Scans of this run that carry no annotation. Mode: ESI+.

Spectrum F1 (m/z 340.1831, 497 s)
130.0990[19]
137.0370[71]
141.1164[23]
166.0620[7]
173.0860[5]
193.0643[5]
194.0644[10]
201.1207[79]
204.1557[24]
211.1398[8]
227.1395[100]
228.1383[5]
255.1363[6]
314.2248[11]

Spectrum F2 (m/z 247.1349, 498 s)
101.0795[7]
110.0719[5]
127.0967[11]
138.1053[18]
155.1320[31]
181.1141[6]
183.1301[100]
184.1329[13]

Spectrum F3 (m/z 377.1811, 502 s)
95.0698[36]
107.0707[10]
114.0750[10]
122.0845[58]
123.0867[13]
137.0352[80]
138.0410[13]
140.0965[100]
192.0879[18]
208.0782[11]
238.0960[97]
239.1000[10]
241.1509[17]
256.1053[11]

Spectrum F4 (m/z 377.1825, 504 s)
95.0694[11]
122.0816[10]
123.0935[5]
137.0370[33]
138.0372[5]
140.0949[23]
192.0839[18]
238.0945[100]
239.0991[15]

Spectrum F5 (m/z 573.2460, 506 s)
226.0901[13]
298.1186[100]
299.1221[14]

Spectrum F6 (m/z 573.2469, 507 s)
226.0904[13]
298.1183[100]
299.1227[12]

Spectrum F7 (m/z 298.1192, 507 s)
110.0675[10]
121.0956[15]
136.0891[12]
157.0864[9]
182.1039[14]
208.0785[26]
223.1041[17]
225.1254[32]
226.0894[83]
227.0948[11]
253.0233[10]
253.1260[15]
281.1219[11]
298.1176[100]

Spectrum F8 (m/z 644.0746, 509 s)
169.1517[54]
197.1457[100]
198.1464[18]
200.1596[27]
242.1723[14]
310.2398[40]
429.2825[20]
438.3203[27]
439.3139[19]
446.3024[13]
537.3953[23]
602.0876[14]
642.4407[53]
644.0667[31]

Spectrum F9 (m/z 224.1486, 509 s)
122.0714[28]
134.1077[12]
135.0820[20]
136.0846[13]
163.0771[7]
164.1213[49]
165.1301[6]
178.1402[100]
179.1464[7]
184.9759[7]
194.9570[5]
202.9703[6]
206.1384[71]
207.1412[23]

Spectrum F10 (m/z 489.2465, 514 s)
95.0710[7]
110.0850[7]
201.1421[6]
211.1400[10]
224.1349[7]
237.1457[11]
254.1740[6]
270.1703[15]
280.1563[9]
310.1670[5]
353.1676[7]
353.2164[100]
354.2214[22]
489.2444[33]

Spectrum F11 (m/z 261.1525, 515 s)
97.0754[7]
101.0783[5]
120.0911[11]
130.0747[7]
141.1150[14]
158.0758[6]
169.0898[5]
169.1505[18]
175.1038[12]
176.1027[4]
197.1473[100]
198.1518[17]
203.1006[6]
245.1170[5]

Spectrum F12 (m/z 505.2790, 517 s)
105.1128[42]
116.0807[15]
129.1130[15]
137.0368[49]
220.1174[100]
221.1200[33]
233.2225[17]
265.1439[15]
322.2135[16]
352.2346[13]
369.2509[72]
401.1694[23]
487.2580[24]
505.2747[33]

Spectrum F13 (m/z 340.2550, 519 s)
112.0472[8]
147.0648[9]
148.0977[10]
153.1531[100]
163.0915[7]
167.1664[11]
171.1296[44]
181.1522[20]
183.1692[7]
195.1689[12]
197.1085[11]
209.1490[26]
243.1916[16]
250.0445[8]

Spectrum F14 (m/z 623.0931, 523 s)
289.9707[7]
331.9880[6]
351.9951[6]
394.0087[19]
414.0188[15]
416.0150[10]
456.0324[17]
458.0276[6]
476.0409[18]
478.0363[34]
540.0587[88]
541.0612[12]
558.0707[29]
623.0934[100]

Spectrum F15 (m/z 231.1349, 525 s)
109.0790[9]
130.0780[10]
143.0873[51]
144.0906[16]
146.0754[14]
154.0770[11]
155.0831[18]
157.1032[10]
158.1106[100]
159.1136[15]
167.0830[13]
168.0959[51]
169.0987[12]
188.0902[14]

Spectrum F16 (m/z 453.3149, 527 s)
153.1542[8]
181.1502[17]
209.1479[4]
227.1608[100]
228.1665[11]

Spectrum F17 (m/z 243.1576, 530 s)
130.0774[100]
131.0790[9]
151.1374[7]
152.1423[10]
155.0982[9]
168.1034[7]
169.1531[8]
170.1109[8]
173.0905[8]
185.0856[8]
192.0880[7]
197.1468[46]
198.1143[21]
228.1322[8]

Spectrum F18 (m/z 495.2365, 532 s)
137.0360[8]
220.0813[7]
231.1313[6]
233.1376[6]
243.1318[17]
258.1467[8]
270.1528[8]
276.1619[14]
286.1440[12]
315.1787[9]
359.2053[100]
360.2089[14]
493.3196[8]
495.2363[21]

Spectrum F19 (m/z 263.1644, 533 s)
107.0582[66]
112.0867[5]
114.0505[8]
119.0583[21]
120.0917[13]
133.0802[6]
135.0793[13]
136.0877[100]
137.0912[6]
190.1403[53]
191.1447[19]
203.1753[15]
206.1044[7]
235.1688[9]

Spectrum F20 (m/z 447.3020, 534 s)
110.0806[13]
120.0917[5]
136.0892[8]
138.0783[4]
166.0747[6]
209.1220[17]
235.1420[65]
236.1445[10]
263.1638[29]
264.1624[4]
322.2484[7]
334.2446[4]
419.3076[4]
447.3037[100]

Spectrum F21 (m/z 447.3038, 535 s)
110.0810[8]
120.0923[6]
162.1233[5]
165.0386[17]
195.1046[9]
209.1234[8]
211.1267[7]
222.1324[5]
227.1654[6]
235.1409[66]
236.1453[10]
261.1470[40]
263.1609[6]
447.3024[100]

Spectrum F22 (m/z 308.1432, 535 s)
198.1108[4]
216.1225[38]
217.1260[6]
244.1195[6]
262.1325[100]
263.1353[17]
290.1305[4]
308.1428[86]

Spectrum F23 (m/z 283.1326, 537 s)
120.0892[31]
130.0940[8]
137.0841[21]
151.1374[29]
155.0970[10]
165.1531[10]
193.1496[19]
207.1690[8]
211.1616[19]
212.1593[8]
213.1020[17]
225.1782[13]
226.0977[8]
281.2492[100]

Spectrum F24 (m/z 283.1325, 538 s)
95.0703[8]
137.0839[26]
151.1351[10]
165.1548[25]
166.0705[5]
185.0914[6]
193.1522[17]
207.1619[7]
208.1694[8]
211.1632[11]
221.2217[5]
225.1808[27]
281.1319[5]
281.2496[100]

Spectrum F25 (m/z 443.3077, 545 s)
161.0887[7]
183.1326[24]
184.1351[5]
211.1660[48]
212.1703[13]
233.1497[100]
234.1519[11]
251.1624[45]
252.1142[5]
252.1608[5]
300.1683[12]
309.1508[7]
328.1649[6]
443.3104[5]

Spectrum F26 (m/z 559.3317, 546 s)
128.0941[5]
137.0335[4]
211.1385[17]
307.2297[5]
340.2553[16]
347.1649[4]
423.3015[100]
424.3052[27]
425.3077[5]
559.3317[71]

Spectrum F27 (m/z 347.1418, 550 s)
130.0785[6]
139.0976[25]
196.1139[15]
217.0636[8]
221.1538[1]
229.1105[2]
267.1601[5]
273.0626[2]
283.1034[2]
286.1520[2]
319.1238[3]
329.1302[5]
332.1124[4]
347.1410[100]

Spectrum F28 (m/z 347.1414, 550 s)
128.0561[2]
130.0779[12]
139.0963[26]
195.0905[3]
196.1121[13]
197.1225[3]
217.0629[8]
254.0226[3]
267.1599[4]
286.2058[2]
329.1317[7]
332.1236[3]
332.2169[12]
347.1405[100]

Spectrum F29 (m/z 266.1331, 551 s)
134.0598[17]
152.0704[5]
165.0395[9]
179.1691[4]
182.0679[100]
183.0701[11]
184.0603[8]
205.0696[4]
221.1055[4]
231.0940[8]
248.1164[8]
266.1306[9]

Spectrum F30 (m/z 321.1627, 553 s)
120.0912[55]
148.0760[36]
153.0536[19]
178.0476[98]
226.0292[19]
230.1364[30]
248.1835[22]
249.1246[29]
258.1429[16]
258.1786[25]
276.1503[100]
303.1541[20]
305.1522[21]
321.1658[75]

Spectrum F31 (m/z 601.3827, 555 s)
138.0784[6]
211.1387[26]
279.1180[6]
301.1007[34]
321.1618[61]
322.1634[15]
323.1745[14]
325.2014[7]
347.1639[8]
349.2870[6]
382.3098[15]
465.3530[93]
466.3520[30]
601.3809[100]

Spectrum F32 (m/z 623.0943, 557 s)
289.9698[10]
331.9851[10]
351.9945[8]
394.0090[20]
414.0166[12]
416.0137[11]
456.0298[19]
458.0265[6]
476.0384[20]
478.0338[36]
540.0577[86]
541.0611[12]
558.0692[27]
623.0921[100]

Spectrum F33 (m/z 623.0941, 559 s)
289.9724[8]
331.9880[10]
351.9943[7]
394.0096[17]
414.0171[14]
416.0132[13]
456.0322[17]
476.0382[19]
478.0361[35]
479.0331[6]
540.0585[80]
541.0607[12]
558.0721[29]
623.0933[100]

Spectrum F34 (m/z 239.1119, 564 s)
98.9758[7]
109.0402[7]
124.0945[6]
125.1110[7]
137.0371[100]
138.0398[17]
144.0604[5]
167.0886[6]
175.1056[7]
192.0877[8]
193.1530[10]
194.0640[8]
194.1617[6]
223.1091[8]

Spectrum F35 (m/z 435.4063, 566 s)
137.0347[36]
152.0794[31]
238.1634[30]
245.7547[30]
255.2708[100]
290.2382[61]
301.7767[29]
322.3036[29]
345.3669[46]
354.3796[41]
380.3934[30]
419.3160[31]
433.3055[41]
433.3516[98]

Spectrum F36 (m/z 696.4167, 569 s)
156.0897[23]
175.1217[16]
203.1214[13]
259.0982[16]
292.2551[21]
301.1796[15]
310.2680[100]
311.2740[19]
393.3114[16]
411.3208[19]
456.2661[27]
459.7501[18]
460.7527[13]
539.3112[23]

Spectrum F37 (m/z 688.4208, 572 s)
156.0919[25]
203.1225[16]
292.2558[26]
301.1814[19]
310.2671[100]
311.2702[20]
328.1930[16]
393.3103[16]
411.3237[17]
439.2383[16]
449.2475[26]
452.7558[21]
456.2630[29]
539.3105[37]

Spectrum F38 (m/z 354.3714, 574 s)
95.0960[35]
109.1125[28]
114.1363[35]
135.1308[65]
168.1916[27]
181.0942[27]
211.1118[28]
254.2774[39]
292.8042[47]
319.1823[29]
327.8389[26]
335.1612[100]
337.1907[26]
352.3533[30]

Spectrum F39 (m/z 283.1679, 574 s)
130.0752[8]
155.0818[9]
157.0907[100]
158.0922[11]
185.0877[80]
186.0901[7]
186.1553[9]
194.1124[8]
209.1244[11]
227.1956[8]
237.1202[8]
254.1492[12]
263.2739[24]
281.1425[13]

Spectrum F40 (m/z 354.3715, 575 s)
95.0939[80]
97.1115[40]
137.1417[40]
168.1998[47]
225.1411[48]
254.2708[86]
293.1973[42]
317.1469[100]
319.1818[86]
322.3790[52]
335.1587[43]
337.1538[44]
352.2925[43]
352.3551[50]

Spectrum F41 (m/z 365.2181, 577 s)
110.0471[11]
135.1263[5]
137.0573[12]
153.0547[100]
154.0387[13]

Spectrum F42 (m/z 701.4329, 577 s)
156.0895[20]
245.1500[24]
247.1297[13]
301.1815[14]
336.2874[40]
347.1904[29]
381.1783[60]
449.2421[19]
452.7483[20]
456.2697[14]
562.4902[24]
563.4927[20]
698.5193[100]
699.5222[67]

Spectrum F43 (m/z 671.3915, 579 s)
211.1638[50]
212.1638[4]
345.1795[6]
347.1920[100]
348.1942[19]

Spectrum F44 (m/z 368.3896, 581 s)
109.1084[79]
123.1316[61]
151.1272[63]
156.0842[72]
238.0936[60]
282.3054[58]
313.8404[57]
320.3261[70]
321.1676[56]
321.3271[60]
334.2481[81]
349.3608[70]
352.2182[59]
366.3476[100]

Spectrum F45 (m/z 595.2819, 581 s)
210.2085[3]
227.2314[3]
290.1762[4]
306.1747[3]
333.3116[4]
350.3408[5]
351.3497[2]
355.1361[3]
381.1247[2]
429.2441[3]
436.1721[3]
447.2601[5]
464.1737[11]
595.2833[100]

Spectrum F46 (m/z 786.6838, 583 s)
149.1445[11]
189.1266[11]
352.3048[8]
535.5369[10]
553.5457[14]
571.5674[22]
572.5701[10]
606.6048[23]
607.6187[11]
608.6304[8]
624.6158[100]
625.6215[41]
626.6245[21]
786.6902[79]

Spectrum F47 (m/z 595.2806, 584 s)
196.1133[18]
210.2091[15]
218.1260[6]
227.2347[7]
309.2083[100]
310.2134[12]
333.3111[13]
334.3141[7]
350.3361[12]
464.1814[5]
506.0170[5]
577.5499[7]
593.5397[6]
595.2808[29]

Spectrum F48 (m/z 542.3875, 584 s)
140.0852[13]
149.1505[8]
166.0699[13]
184.0783[19]
196.1189[8]
223.1777[13]
251.1749[100]
252.1792[12]
283.1805[9]
292.2193[43]
293.2258[16]
334.1649[7]
540.5112[11]
542.3888[10]

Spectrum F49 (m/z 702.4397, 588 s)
136.0885[23]
156.0916[31]
301.1822[23]
320.2901[18]
328.1932[17]
338.3010[100]
339.3051[25]
449.2446[39]
452.7587[24]
456.2641[29]
539.3107[35]
540.3076[17]
699.5059[60]
700.5049[33]

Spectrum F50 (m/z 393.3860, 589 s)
137.0592[12]
153.0543[9]
154.0381[3]
179.1671[3]
180.1085[5]
195.1963[2]
249.2250[6]
279.2323[6]
319.3070[4]
323.3020[7]
337.3235[13]
338.3181[5]
391.3674[2]
393.3878[100]

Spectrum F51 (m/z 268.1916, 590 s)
98.1077[5]
107.0697[5]
109.0867[100]
110.0838[7]
144.1136[7]
158.1977[5]
207.1711[4]
241.1783[15]

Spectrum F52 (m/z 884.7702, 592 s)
653.6488[2]
669.6509[10]
670.6511[4]
704.6899[13]
705.6979[7]
706.6935[3]
722.7010[57]
723.7051[25]
724.7090[12]
725.7094[3]
884.7692[100]

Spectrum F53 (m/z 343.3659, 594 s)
282.3054[13]
296.3230[100]
297.3274[18]
325.3513[14]
326.3376[7]

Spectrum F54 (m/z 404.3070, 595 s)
136.0748[5]
164.1087[100]
165.1118[11]
268.2841[5]
404.3112[25]

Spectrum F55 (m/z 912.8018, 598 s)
679.6635[3]
680.6672[3]
681.6818[3]
697.6802[7]
698.6873[3]
732.7183[12]
733.7278[6]
734.7343[4]
750.7322[48]
751.7416[22]
752.7405[13]
753.7518[3]
912.8016[100]

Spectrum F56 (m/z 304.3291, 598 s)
95.0739[8]
107.0597[10]
130.0821[8]
137.0623[9]
143.0985[8]
145.1132[10]
158.1320[8]
186.0744[12]
212.2563[100]
213.2633[9]
236.1853[11]
289.1551[10]
302.3408[8]
304.3274[81]

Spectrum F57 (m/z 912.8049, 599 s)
135.1323[3]
443.4298[3]
461.4508[3]
679.6699[5]
697.6813[13]
698.6796[4]
732.7264[14]
733.7296[9]
734.7375[4]
750.7338[54]
751.7390[26]
752.7534[13]
753.7433[3]
912.8029[100]

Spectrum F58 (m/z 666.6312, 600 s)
114.0699[6]
119.0966[7]
127.1191[8]
135.1302[6]
141.0827[8]
155.1187[6]
261.1287[7]
262.2411[7]
428.2348[6]
451.3352[11]
590.5798[10]
613.5734[11]
622.0862[10]
666.6324[100]

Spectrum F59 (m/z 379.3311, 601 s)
140.0842[6]
142.1719[9]
166.0666[6]
184.0779[21]
198.2400[100]
199.2435[14]
292.2190[17]

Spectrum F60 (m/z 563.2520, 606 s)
193.0772[4]
223.1286[4]
274.1414[5]
318.1039[3]
335.1163[6]
363.1176[8]
420.1737[3]
446.1562[8]
464.1741[44]
465.1799[12]
466.1781[4]
517.2587[4]
561.4508[3]
563.2529[100]

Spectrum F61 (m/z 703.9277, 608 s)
101.0802[7]
136.0861[12]
173.1090[19]
240.1201[8]
284.1579[11]
292.2581[35]
301.1786[16]
310.2682[100]
311.2713[13]
353.2613[20]
374.2276[18]
375.2352[7]
393.3146[11]
459.7636[7]

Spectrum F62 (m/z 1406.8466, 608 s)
900.4742[10]
917.5041[31]
918.5046[14]
935.5175[70]
936.5181[27]
1097.5989[11]
1226.7710[21]
1227.7607[19]
1228.7623[9]
1244.7750[100]
1245.7810[73]
1246.7836[36]
1247.7729[10]
1406.8533[21]

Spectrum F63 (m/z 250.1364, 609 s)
134.0593[26]
136.0754[4]
165.0383[18]
167.0465[6]
182.0669[100]
183.0680[11]
184.0663[7]
194.0697[8]

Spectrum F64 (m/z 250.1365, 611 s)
103.0659[8]
106.0773[7]
107.0113[7]
115.0646[16]
134.0595[18]
161.1416[9]
165.0365[7]
178.1403[8]
182.0662[100]
184.0650[12]
194.0708[19]
195.1329[6]
211.1776[9]
234.0739[6]

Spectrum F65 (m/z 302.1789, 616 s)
109.0861[100]
110.0897[9]
120.0004[11]
120.0926[4]
130.0801[5]
132.0931[48]
152.0938[5]
163.1666[6]
178.1032[8]
201.1529[6]
242.1759[5]
254.3059[5]
275.1668[37]
276.1716[8]

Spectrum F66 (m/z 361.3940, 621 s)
162.1073[2]
165.1552[2]
190.1415[2]
193.1881[3]
220.1004[2]
246.1713[3]
290.1670[3]
291.3067[15]
292.3195[3]
305.3218[2]
346.1995[7]
359.2413[2]
359.4074[5]
361.3931[100]

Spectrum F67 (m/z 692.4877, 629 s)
136.0870[44]
167.0975[34]
181.1126[32]
185.1104[40]
203.1232[21]
293.2551[16]
307.1958[19]
310.2635[100]
311.2693[31]
348.1802[22]
393.3088[49]
411.3202[21]
437.2345[46]
549.5363[39]

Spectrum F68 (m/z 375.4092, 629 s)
123.0913[3]
125.0318[3]
138.0733[3]
151.1439[3]
184.0829[3]
185.0914[4]
237.1393[3]
237.2211[4]
305.3232[6]
314.1892[3]
319.3429[28]
320.3494[3]
373.3865[3]
375.4112[100]

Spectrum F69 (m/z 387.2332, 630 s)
175.0328[100]
176.0351[7]
193.0467[8]
227.0688[8]
231.1012[13]
275.0960[18]
331.1629[75]
332.1646[7]

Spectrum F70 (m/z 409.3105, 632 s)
109.0857[7]
121.1130[6]
125.0727[6]
137.0841[100]
138.0869[9]
143.0840[8]
155.0962[42]
156.1004[5]
171.0316[9]
191.1963[12]
233.1856[7]
250.1785[7]
251.2009[9]
409.3069[22]

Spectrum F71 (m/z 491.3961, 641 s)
121.0498[11]
139.0643[100]
211.1615[7]
317.3234[8]
408.2453[10]
432.2464[7]
437.2436[19]
444.4018[16]
445.3924[7]
446.3911[10]
473.3795[23]
489.3518[8]
489.4880[16]
491.4003[60]

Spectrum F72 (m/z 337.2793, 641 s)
140.0849[6]
152.0851[50]
166.1013[5]
178.1027[30]
179.1076[6]
198.2049[30]
240.2175[26]
261.2582[6]
276.2220[32]
277.2367[5]
280.2537[13]
294.2338[99]
295.2369[22]
337.2808[100]

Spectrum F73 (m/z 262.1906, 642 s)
136.0723[33]
146.0846[10]
167.0883[10]
189.0877[11]
216.1033[62]
217.1052[56]
232.1210[19]
233.1291[45]
234.1350[16]
242.1061[19]
243.1121[100]
244.1146[21]
245.1036[14]
259.1147[13]

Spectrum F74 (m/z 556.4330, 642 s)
176.9610[3]
184.0775[3]
260.2086[3]
299.1827[3]
301.2004[5]
303.1831[3]
336.2834[3]
337.2894[3]
376.3468[3]
394.3589[3]
416.9346[3]
437.2335[4]
553.3669[3]
556.4363[100]

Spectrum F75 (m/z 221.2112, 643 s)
105.0805[29]
107.0945[20]
115.0658[10]
117.0781[12]
119.0965[21]
121.0363[10]
121.1126[16]
133.1115[11]
149.0380[100]
161.1475[13]
203.1661[9]
203.1983[27]
204.1988[13]
221.2115[22]

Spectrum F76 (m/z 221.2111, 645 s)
105.0784[10]
107.0946[8]
119.0964[9]
121.0409[19]
133.1141[9]
145.1093[4]
149.0371[100]
149.0673[4]
150.0373[5]
177.1781[5]
193.0066[4]
203.2016[12]
221.2113[5]

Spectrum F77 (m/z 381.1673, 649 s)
108.0937[2]
111.0891[3]
123.1263[3]
137.0836[5]
152.0910[3]
198.2027[4]
198.2391[15]
226.2021[9]
262.2481[4]
291.1958[4]
336.2760[3]
366.3358[3]
379.2827[4]
381.1670[100]

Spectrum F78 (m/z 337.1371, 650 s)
109.1194[12]
135.1281[17]
148.1046[9]
179.1300[10]
197.1358[10]
235.1950[9]
259.2014[14]
261.2563[12]
277.1568[10]
277.2165[10]
284.1129[10]
301.2059[14]
335.2523[24]
337.1403[100]

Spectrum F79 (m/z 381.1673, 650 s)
123.1295[9]
149.1496[9]
163.1225[12]
181.1898[9]
184.0758[11]
198.2403[30]
199.2475[16]
216.1244[8]
224.1831[14]
226.1951[19]
292.2173[15]
336.2540[18]
363.3065[10]
381.1676[100]

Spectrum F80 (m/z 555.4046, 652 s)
252.2602[2]
283.1668[2]
296.1210[2]
327.1858[2]
331.2103[2]
356.1125[2]
380.2049[2]
393.3343[4]
532.5181[2]
552.4083[2]
552.4988[2]
553.4153[5]
553.5087[4]
555.4046[100]

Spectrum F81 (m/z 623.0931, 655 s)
331.9842[9]
351.9938[12]
394.0115[20]
396.0033[7]
414.0174[15]
416.0116[12]
456.0307[18]
476.0395[24]
478.0336[34]
479.0337[6]
540.0568[87]
541.0613[11]
558.0718[35]
623.0920[100]

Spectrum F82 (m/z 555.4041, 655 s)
105.0813[2]
178.0670[1]
228.1209[2]
262.1575[1]
279.2581[2]
280.1402[2]
303.0985[1]
324.2463[1]
350.1483[1]
393.3365[2]
394.3413[1]
553.4214[3]
553.4967[1]
555.4035[100]

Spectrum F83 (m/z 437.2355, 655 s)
109.1040[9]
120.1020[13]
133.0703[9]
137.0860[9]
177.1418[9]
252.1167[9]
270.1292[10]
280.1738[10]
332.1885[9]
434.3343[12]
434.4881[34]
435.3537[12]
435.5071[12]
437.2362[100]

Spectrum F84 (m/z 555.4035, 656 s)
119.0927[2]
130.1567[2]
135.1284[2]
137.1207[2]
177.1272[2]
259.2537[2]
265.2005[2]
319.3306[4]
337.3334[2]
393.3338[3]
439.3373[4]
553.3583[2]
553.4311[3]
555.4062[100]

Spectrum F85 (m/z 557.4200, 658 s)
133.0984[2]
144.0609[2]
283.1390[1]
291.2261[1]
293.2854[1]
371.2814[1]
395.3455[1]
396.3484[1]
411.4174[1]
539.4049[1]
541.4591[1]
555.4043[17]
555.5738[1]
557.4193[100]

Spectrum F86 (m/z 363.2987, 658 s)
107.0958[8]
137.1060[8]
140.0827[10]
153.0531[15]
164.0861[7]
168.2081[8]
178.0982[7]
184.0787[14]
184.2245[15]
204.1158[8]
224.2217[14]
266.2418[16]
361.3216[100]
363.3015[67]

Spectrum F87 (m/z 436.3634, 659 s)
212.0921[2]
366.2780[3]
367.2813[2]
380.2951[41]
381.2984[10]
382.3020[2]
436.3633[100]

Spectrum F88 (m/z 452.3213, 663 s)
237.2413[5]
280.2914[15]
311.2885[100]
312.2937[13]

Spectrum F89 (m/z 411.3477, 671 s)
112.1226[2]
174.9908[3]
177.0124[2]
178.1788[3]
182.1124[2]
186.2397[3]
222.2094[2]
242.3052[2]
244.1610[2]
350.3286[3]
374.3114[3]
409.2708[3]
409.3322[7]
411.3501[100]

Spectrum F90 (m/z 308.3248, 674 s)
137.0373[100]
147.1304[11]
152.0882[16]
156.1523[11]
178.1005[12]
184.1877[18]
192.0900[13]
192.1588[10]
212.2321[10]
221.1853[14]
234.2466[11]
261.2603[25]
289.2585[17]
308.3290[11]

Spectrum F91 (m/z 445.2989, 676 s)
147.0945[5]
185.1287[13]
189.0321[17]
190.0340[4]
277.2425[5]
301.1700[12]
317.1618[9]
333.1652[36]
334.1640[7]
424.3217[5]
425.3272[4]
425.3662[5]
443.2786[4]
445.2976[100]

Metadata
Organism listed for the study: Colostethus panamansis
MS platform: maXis
Medium: R2A broth
Extract: ethyl acetate
Setting: dorsal skin
Study: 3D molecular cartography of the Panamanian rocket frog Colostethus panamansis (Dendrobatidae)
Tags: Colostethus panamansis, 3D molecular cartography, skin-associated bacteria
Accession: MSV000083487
